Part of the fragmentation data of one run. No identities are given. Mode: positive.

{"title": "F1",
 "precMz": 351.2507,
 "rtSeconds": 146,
 "mzs": [113.133, 157.127, 161.063, 162.063, 177.004, 179.076, 181.085, 192.085, 308.182, 349.183],
 "intensities": [44, 38, 97, 40, 45, 47, 42, 40, 37, 100]}

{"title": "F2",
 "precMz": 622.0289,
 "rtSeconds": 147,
 "mzs": [247.935, 274.929, 278.846, 288.872, 457.988, 468.476, 540.026, 608.555, 620.220, 622.035],
 "intensities": [32, 27, 31, 26, 31, 30, 54, 34, 27, 100]}

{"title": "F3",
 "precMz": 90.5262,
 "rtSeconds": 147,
 "mzs": [79.016, 80.359, 85.523, 88.023, 88.266, 88.524, 90.523],
 "intensities": [56, 8, 37, 100, 5, 34, 35]}

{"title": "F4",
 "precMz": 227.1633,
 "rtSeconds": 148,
 "mzs": [121.027, 159.989, 173.029, 176.993, 180.024, 186.953, 196.104, 204.105, 209.152, 227.167],
 "intensities": [56, 63, 49, 75, 59, 53, 59, 63, 54, 100]}

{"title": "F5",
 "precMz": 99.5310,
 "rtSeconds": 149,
 "mzs": [79.016, 87.004, 88.019, 97.027, 98.015],
 "intensities": [37, 64, 43, 100, 44]}

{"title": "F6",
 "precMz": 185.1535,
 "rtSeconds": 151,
 "mzs": [85.069, 97.992, 123.078, 130.979, 143.995, 158.991, 162.004, 163.117, 180.020, 181.857],
 "intensities": [100, 77, 77, 97, 77, 75, 77, 72, 77, 75]}

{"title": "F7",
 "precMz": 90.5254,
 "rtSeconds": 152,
 "mzs": [79.017, 84.387, 88.025],
 "intensities": [85, 59, 100]}

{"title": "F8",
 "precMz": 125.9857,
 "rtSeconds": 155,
 "mzs": [84.958, 102.965, 115.049, 124.054],
 "intensities": [100, 32, 79, 62]}

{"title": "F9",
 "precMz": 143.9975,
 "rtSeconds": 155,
 "mzs": [84.957, 103.957, 104.007, 116.008, 121.968, 122.019, 125.985, 126.954, 142.051, 144.001],
 "intensities": [76, 53, 83, 78, 64, 100, 63, 50, 62, 73]}

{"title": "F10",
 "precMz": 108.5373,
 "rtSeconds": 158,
 "mzs": [82.009, 87.004, 89.508, 96.515, 97.028, 97.512, 97.536, 98.514],
 "intensities": [24, 34, 27, 34, 34, 27, 31, 100]}

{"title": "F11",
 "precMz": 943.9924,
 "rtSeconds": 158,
 "mzs": [473.522, 492.997, 530.762, 620.653, 646.490, 774.778, 789.507, 881.479, 923.035, 943.990],
 "intensities": [33, 31, 39, 32, 33, 40, 51, 32, 41, 100]}

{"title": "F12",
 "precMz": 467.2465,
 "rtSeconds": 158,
 "mzs": [162.065, 189.114, 196.914, 200.933, 284.189, 296.928, 341.190, 398.833, 430.079, 467.248],
 "intensities": [26, 21, 22, 25, 23, 24, 22, 22, 22, 100]}

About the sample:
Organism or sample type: Pan troglodytes
Instrument: maXis
Preparation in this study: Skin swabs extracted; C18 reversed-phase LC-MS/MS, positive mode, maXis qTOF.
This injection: material: skin swab; method: C18 reversed-phase, positive mode, maXis
Project: Skin of the Hadza - C18-LC-MS/MS Positive Polarity
Keywords: food, honey, plants, environment
